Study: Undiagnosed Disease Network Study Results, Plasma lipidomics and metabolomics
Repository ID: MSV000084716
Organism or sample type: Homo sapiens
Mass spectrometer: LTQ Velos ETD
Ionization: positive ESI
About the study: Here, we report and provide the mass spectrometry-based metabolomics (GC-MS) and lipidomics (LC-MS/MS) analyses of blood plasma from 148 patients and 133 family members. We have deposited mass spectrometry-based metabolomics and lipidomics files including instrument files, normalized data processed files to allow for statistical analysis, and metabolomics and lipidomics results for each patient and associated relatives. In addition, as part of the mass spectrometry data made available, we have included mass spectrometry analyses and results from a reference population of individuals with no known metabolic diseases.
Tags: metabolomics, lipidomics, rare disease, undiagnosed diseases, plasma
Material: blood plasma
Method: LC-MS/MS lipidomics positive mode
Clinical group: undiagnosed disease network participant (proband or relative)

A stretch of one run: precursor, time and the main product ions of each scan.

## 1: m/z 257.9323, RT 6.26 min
89.9979 <0.085>; 104.0535 <0.728>; 105.0415 <0.052>; 121.0853 <0.051>; 146.8148 <0.068>; 166.9667 <0.069>; 168.0739 <0.071>; 183.1461 <0.075>; 187.1042 <0.070>; 197.1926 <0.072>;
197.9855 <0.099>; 201.1605 <0.170>; 202.1274 <0.099>; 215.8383 <0.176>; 216.9475 <0.056>; 229.1756 <0.058>; 240.2157 <1.000>; 241.2354 <0.682>

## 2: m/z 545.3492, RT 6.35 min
184.0512 <0.583>; 184.9986 <0.115>; 321.2015 <0.031>; 357.1675 <0.036>; 397.3611 <0.036>; 429.3687 <0.036>; 453.3223 <0.029>; 460.0472 <0.040>; 485.1005 <0.341>; 486.1540 <0.038>;
487.2310 <0.067>; 491.3434 <0.040>; 501.1642 <0.054>; 503.0978 <0.038>; 509.4267 <0.094>; 526.4529 <0.132>; 527.3359 <1.000>; 528.3919 <0.084>

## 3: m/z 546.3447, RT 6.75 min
183.9813 <0.299>; 184.9911 <0.091>; 186.0544 <0.031>; 526.5284 <0.028>; 527.3083 <1.000>; 528.2781 <0.649>; 529.3018 <0.186>

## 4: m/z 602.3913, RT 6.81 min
123.0419 <0.011>; 320.8821 <0.020>; 417.3123 <0.012>; 458.6956 <0.012>; 481.1340 <0.011>; 502.9756 <0.085>; 517.3995 <0.022>; 541.4526 <0.011>; 542.3918 <0.106>; 543.3024 <0.027>;
544.3517 <1.000>; 557.4810 <0.011>; 566.4636 <0.016>; 567.4377 <0.011>; 583.8459 <0.029>; 584.5034 <0.077>; 585.4446 <0.272>; 594.0684 <0.212>

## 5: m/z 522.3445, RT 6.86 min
184.0019 <0.257>; 184.9972 <0.102>; 185.9736 <0.060>; 457.3432 <0.017>; 458.3970 <0.018>; 467.3240 <0.020>; 468.4321 <0.020>; 485.3744 <0.024>; 486.3447 <0.034>; 502.2895 <0.034>;
503.2917 <0.386>; 504.2745 <1.000>

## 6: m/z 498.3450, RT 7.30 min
124.9956 <0.018>; 184.0560 <0.827>; 185.0602 <0.358>; 186.0749 <0.228>; 478.3759 <0.044>; 479.3766 <0.406>; 480.3591 <1.000>; 481.1996 <0.015>

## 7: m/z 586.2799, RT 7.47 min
341.6725 <0.020>; 361.2726 <0.205>; 362.2368 <0.028>; 465.4009 <0.037>; 488.2780 <0.018>; 523.3786 <0.033>; 525.5047 <0.017>; 526.3644 <0.033>; 528.1376 <1.000>; 530.4141 <0.020>;
549.5054 <0.025>; 550.3938 <0.020>; 551.2273 <0.035>; 554.9494 <0.035>; 567.4982 <0.139>; 568.3767 <0.215>; 569.4746 <0.075>; 577.9135 <0.085>

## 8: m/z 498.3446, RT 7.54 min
104.0506 <0.087>; 105.0317 <0.030>; 184.0104 <0.304>; 185.0216 <0.097>; 186.0522 <0.037>; 478.3517 <0.037>; 479.3141 <1.000>; 480.2765 <0.604>

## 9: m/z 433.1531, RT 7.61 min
158.9824 <0.031>; 189.1958 <0.014>; 192.8839 <0.010>; 213.2238 <0.012>; 215.1202 <0.126>; 222.9901 <0.096>; 226.9804 <0.011>; 241.1809 <0.012>; 244.9355 <0.095>; 271.1381 <0.095>;
279.0319 <0.308>; 320.9645 <0.281>; 335.0999 <0.746>; 377.0073 <1.000>; 414.2820 <0.031>; 415.2927 <0.059>

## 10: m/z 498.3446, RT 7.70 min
104.0536 <0.074>; 105.0178 <0.025>; 183.9847 <0.241>; 184.9930 <0.093>; 185.9825 <0.065>; 478.2766 <0.051>; 479.3120 <0.465>; 480.2805 <1.000>

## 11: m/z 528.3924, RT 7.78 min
184.0486 <0.372>; 510.4292 <0.805>; 511.4298 <1.000>

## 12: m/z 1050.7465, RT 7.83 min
104.1069 <0.553>; 124.9998 <0.032>; 184.0735 <1.000>; 258.1101 <0.034>; 339.2899 <0.013>; 346.3337 <0.015>; 504.3453 <0.090>; 511.3889 <0.082>; 522.3562 <0.503>; 523.3569 <0.011>;
529.3995 <0.507>

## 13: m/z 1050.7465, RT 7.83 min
504.3023 <0.156>; 511.3125 <0.173>; 522.2930 <1.000>; 523.4016 <0.025>; 528.3693 <0.040>; 529.3202 <0.962>; 536.3007 <0.061>; 543.3493 <0.059>; 625.3581 <0.246>; 631.5253 <0.013>;
632.4337 <0.261>; 991.7002 <0.017>; 1032.6945 <0.012>

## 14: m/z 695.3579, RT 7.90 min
184.0741 <1.000>; 185.2129 <0.199>; 363.2467 <0.171>; 393.1866 <0.204>; 544.3035 <0.242>; 545.3187 <0.257>; 547.3457 <0.150>; 552.4994 <0.168>; 591.0276 <0.454>; 606.8464 <0.151>;
632.3555 <0.208>; 635.4835 <0.267>; 637.4776 <0.607>; 659.4915 <0.140>; 674.4650 <0.187>; 677.3806 <0.896>; 678.2688 <0.453>; 682.0173 <0.170>

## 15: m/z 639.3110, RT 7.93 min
147.1172 <0.011>; 337.0241 <0.030>; 338.0273 <0.029>; 339.0283 <0.017>; 393.0868 <0.038>; 394.0895 <0.082>; 395.0914 <0.072>; 470.1192 <0.012>; 471.1227 <0.024>; 525.1760 <0.019>;
526.1843 <0.149>; 527.1862 <0.285>; 581.2516 <0.011>; 582.2459 <0.231>; 583.2488 <1.000>; 639.3125 <0.182>

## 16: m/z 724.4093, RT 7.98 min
266.9659 <0.066>; 453.1119 <0.089>; 518.3262 <0.102>; 545.4667 <0.095>; 564.4081 <0.068>; 581.3724 <0.163>; 584.0502 <0.092>; 591.5133 <0.099>; 637.2086 <0.572>; 638.3047 <1.000>;
663.2036 <0.191>; 664.4828 <0.198>; 665.4824 <0.256>; 675.1378 <0.065>; 695.4359 <0.120>; 705.5197 <0.069>; 706.5941 <0.296>; 707.4057 <0.191>

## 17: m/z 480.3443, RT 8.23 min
104.0748 <0.570>; 104.9668 <0.017>; 124.9230 <0.074>; 180.9961 <0.294>; 184.0487 <0.134>; 240.1884 <0.591>; 279.2267 <0.016>; 326.3945 <0.025>; 339.3392 <0.298>; 419.2925 <0.042>;
420.2233 <0.031>; 421.3001 <0.085>; 444.4185 <0.014>; 461.5144 <0.079>; 462.2855 <1.000>; 463.3353 <0.052>; 469.4926 <0.018>; 471.8704 <0.017>

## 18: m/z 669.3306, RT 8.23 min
181.0264 <0.167>; 189.0316 <0.026>; 227.0473 <0.028>; 231.0781 <0.014>; 245.0943 <0.076>; 283.1097 <0.117>; 295.1102 <0.013>; 297.1260 <0.015>; 313.1204 <0.291>; 327.1366 <0.014>;
339.1726 <0.029>; 353.1884 <0.027>; 369.1831 <0.987>; 383.1986 <0.034>; 501.1450 <0.039>; 557.2076 <0.533>; 613.2698 <1.000>; 669.3322 <0.507>

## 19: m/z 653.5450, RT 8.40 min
184.0346 <0.394>; 184.9525 <0.112>; 371.0832 <0.124>; 373.2403 <0.448>; 375.0134 <0.162>; 468.3666 <0.117>; 507.0906 <0.176>; 511.2787 <0.247>; 533.2030 <1.000>; 568.2720 <0.198>;
593.1248 <0.260>; 595.3531 <0.399>; 597.4294 <0.125>; 608.5798 <0.106>; 609.5001 <0.119>; 621.5292 <0.134>; 635.3919 <0.577>; 636.3730 <0.562>

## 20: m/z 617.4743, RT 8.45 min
319.2640 <0.009>; 335.1736 <0.015>; 337.1997 <0.434>; 338.2044 <0.016>; 339.2185 <0.319>; 532.2637 <0.036>; 598.4383 <0.010>; 599.4465 <0.046>; 600.4229 <0.008>; 617.4656 <1.000>

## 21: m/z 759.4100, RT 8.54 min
164.9204 <0.044>; 184.0736 <0.238>; 185.0770 <0.013>; 241.0622 <0.052>; 245.0940 <0.095>; 281.0507 <0.014>; 284.2648 <0.019>; 301.1567 <0.035>; 315.1376 <0.014>; 371.2000 <0.044>;
401.2089 <1.000>; 639.4562 <0.043>; 645.2946 <0.034>; 661.4398 <0.081>; 677.4026 <0.032>; 701.3582 <0.520>; 703.3977 <0.020>; 759.4053 <0.029>

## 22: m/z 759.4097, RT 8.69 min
130.8943 <0.018>; 133.0863 <0.024>; 164.9212 <0.045>; 184.0735 <0.439>; 185.0770 <0.023>; 241.0631 <0.046>; 245.0949 <0.080>; 283.2636 <0.144>; 284.2675 <0.064>; 301.1567 <0.020>;
371.1977 <0.046>; 401.2090 <1.000>; 639.4568 <0.046>; 645.2893 <0.026>; 661.4409 <0.086>; 674.4048 <0.021>; 677.3974 <0.023>; 701.3583 <0.561>

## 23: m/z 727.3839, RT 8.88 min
470.7240 <0.116>; 471.3919 <0.124>; 490.7765 <0.247>; 546.1969 <0.136>; 561.4445 <0.121>; 607.3577 <0.270>; 629.2360 <0.707>; 641.8688 <0.204>; 642.5720 <0.225>; 654.4158 <0.134>;
664.3860 <0.131>; 667.3215 <0.207>; 668.3784 <0.128>; 669.3307 <1.000>; 683.5483 <0.127>; 697.5347 <0.226>; 708.4285 <0.166>; 709.4426 <0.774>

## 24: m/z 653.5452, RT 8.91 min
105.1058 <0.042>; 118.9370 <0.046>; 140.1788 <0.043>; 176.8656 <0.045>; 184.0730 <0.064>; 226.7540 <0.048>; 237.8303 <0.047>; 248.2010 <0.067>; 309.2811 <0.068>; 310.2819 <0.112>;
371.1713 <0.119>; 372.1781 <0.050>; 373.1888 <1.000>; 391.2020 <0.076>; 533.7715 <0.048>; 635.3958 <0.055>

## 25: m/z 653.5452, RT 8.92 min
283.2176 <0.056>; 309.2666 <0.059>; 310.2456 <0.082>; 373.1844 <1.000>; 375.1320 <0.073>; 480.0998 <0.038>; 529.4598 <0.073>; 555.3854 <0.041>; 563.5063 <0.039>; 568.2949 <0.063>;
569.2690 <0.046>; 593.5364 <0.074>; 595.4355 <0.191>; 609.4517 <0.058>; 617.5788 <0.066>; 621.5029 <0.066>; 635.4969 <0.353>; 636.4902 <0.382>

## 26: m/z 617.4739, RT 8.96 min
319.1380 <0.028>; 335.2484 <0.048>; 336.1962 <0.016>; 337.1565 <1.000>; 338.1732 <0.026>; 339.1744 <0.459>; 519.1143 <0.011>; 557.3041 <0.011>; 559.3251 <0.014>; 598.4263 <0.023>;
599.3815 <0.142>; 600.3785 <0.017>

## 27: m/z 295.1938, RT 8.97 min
111.1059 <0.045>; 123.0944 <0.085>; 137.0954 <0.051>; 149.1873 <0.091>; 157.1006 <0.058>; 171.1360 <0.104>; 197.1550 <0.079>; 199.1512 <0.065>; 207.1354 <0.062>; 211.2638 <0.059>;
225.0988 <0.048>; 235.0618 <0.093>; 236.2949 <0.046>; 239.2630 <0.053>; 253.1643 <0.054>; 259.2653 <0.096>; 263.2358 <0.688>; 277.3244 <1.000>

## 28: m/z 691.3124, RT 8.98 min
124.9999 <0.007>; 184.0736 <0.338>; 185.0770 <0.023>; 357.1487 <0.007>; 691.3138 <1.000>

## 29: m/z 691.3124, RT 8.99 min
183.9642 <1.000>; 185.0421 <0.104>; 301.1577 <0.028>; 357.0780 <0.052>; 413.1816 <0.191>; 434.6904 <0.028>; 435.3128 <0.033>; 485.1259 <0.036>; 546.4542 <0.028>; 593.5262 <0.047>;
606.1993 <0.045>; 607.2814 <0.026>; 631.3741 <0.095>; 633.2646 <0.054>; 649.0558 <0.025>; 672.3538 <0.030>; 673.4545 <0.151>; 674.3112 <0.057>

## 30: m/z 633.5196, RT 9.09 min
104.1068 <0.208>; 263.9427 <0.052>; 277.2365 <0.050>; 293.0113 <0.168>; 307.0263 <0.078>; 311.0199 <0.121>; 321.2098 <0.413>; 327.2270 <0.049>; 328.2308 <0.156>; 329.2336 <0.088>;
335.1909 <0.179>; 351.1828 <0.069>; 353.1996 <1.000>; 355.2148 <0.219>; 488.2925 <0.068>; 489.2842 <0.262>; 548.3604 <0.108>; 615.4243 <0.068>
